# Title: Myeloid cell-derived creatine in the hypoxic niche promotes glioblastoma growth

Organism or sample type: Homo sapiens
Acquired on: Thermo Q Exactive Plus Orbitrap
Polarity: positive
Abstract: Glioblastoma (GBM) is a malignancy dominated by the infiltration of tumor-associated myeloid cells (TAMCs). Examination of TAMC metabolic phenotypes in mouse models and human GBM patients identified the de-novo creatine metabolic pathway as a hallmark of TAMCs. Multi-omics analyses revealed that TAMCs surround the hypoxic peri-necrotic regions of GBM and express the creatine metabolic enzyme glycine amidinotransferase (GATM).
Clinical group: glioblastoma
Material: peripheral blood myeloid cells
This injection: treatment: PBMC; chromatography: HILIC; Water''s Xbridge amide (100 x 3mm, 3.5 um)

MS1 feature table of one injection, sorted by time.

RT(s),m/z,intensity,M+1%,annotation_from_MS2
13,81.045,6.7e6,-,
22,81.045,6.5e6,-,
22,116.071,8.7e5,-,
22,79.029,4.6e5,-,
24,83.060,1.5e7,-,
28,123.055,5.7e5,-,
34,83.060,1.6e7,-,
34,64.016,9.6e5,-,
42,81.045,6.2e6,-,
49,79.990,3.1e6,-,
55,83.060,1.6e7,-,
55,64.016,1.0e6,-,
55,108.068,4.4e5,-,
56,81.045,6.4e6,-,
64,114.066,1.9e6,-,
66,81.045,6.5e6,-,
66,79.029,4.7e5,-,
68,116.071,8.3e5,-,
70,90.091,4.3e5,-,
85,84.064,6.5e5,-,
87,81.045,6.6e6,5,
87,79.029,4.5e5,-,
91,83.060,1.7e7,5,
91,79.990,3.6e6,-,
91,118.086,6.4e5,-,C5H12NO2+
93,81.045,7.2e6,5,
93,114.066,1.8e6,-,
93,116.071,8.4e5,-,
102,116.071,8.2e5,-,
104,83.060,1.5e7,5,
104,79.990,3.2e6,-,
104,123.055,5.4e5,-,C6H6N2O [M+H]+
110,64.016,1.2e6,-,
118,83.060,1.4e7,-,
120,79.990,3.1e6,-,
124,116.071,8.0e5,-,
124,118.086,6.4e5,-,C5H12NO2+
124,79.029,5.0e5,-,
125,83.060,1.6e7,-,
127,81.045,7.0e6,-,
131,118.086,5.7e5,-,C5H12NO2+
135,64.016,3.3e6,-,
135,79.990,3.2e6,3,
135,114.066,1.8e6,-,
135,104.992,1.3e6,-,
135,146.019,7.8e5,-,
135,186.995,5.3e5,-,
141,83.060,1.6e7,-,
141,116.071,8.1e5,-,
141,79.029,4.4e5,-,
141,108.068,4.2e5,-,
147,79.990,3.5e6,-,
152,84.064,7.0e5,-,
154,81.045,6.2e6,-,
154,114.066,1.8e6,-,
154,186.995,1.3e6,-,
154,116.071,8.2e5,-,
154,268.999,7.1e5,-,
154,104.992,6.6e5,-,
154,202.969,6.0e5,-,
160,83.060,1.5e7,-,
160,492.324,6.7e6,30,
160,591.403,1.5e6,35,
160,475.297,6.7e5,31,
160,513.253,4.8e5,24,
160,533.350,4.7e5,28,
166,531.408,6.2e6,32,
166,721.506,2.1e6,52,
166,680.479,2.1e6,48,
166,638.336,5.5e5,38,
166,578.408,4.7e5,-,
168,654.331,6.7e6,36,
168,589.461,1.6e6,37,
168,569.363,1.1e6,28,
168,695.357,1.1e6,39,
168,580.424,5.9e5,-,
168,628.194,5.1e5,58,
168,545.387,4.2e5,-,
168,675.260,4.2e5,36,
170,695.546,2.3e6,-,
170,637.493,1.5e6,-,
175,434.312,1.6e7,27,C23H40N5O3+
175,409.281,1.7e6,-,
175,810.567,7.7e5,-,
175,361.233,5.0e5,-,
175,407.301,4.4e5,-,
177,393.286,6.6e8,24,
177,768.536,1.2e8,49,
177,376.259,6.9e7,21,
177,789.466,1.1e7,53,
177,414.215,8.9e6,24,
177,751.510,5.1e6,44,
177,85.392,4.7e6,-,
177,773.492,2.8e6,55,
177,85.391,2.7e6,-,
177,98.320,2.4e6,-,
177,85.504,2.1e6,-,
177,398.241,1.4e6,22,
177,85.502,1.1e6,-,
177,394.316,8.3e5,-,
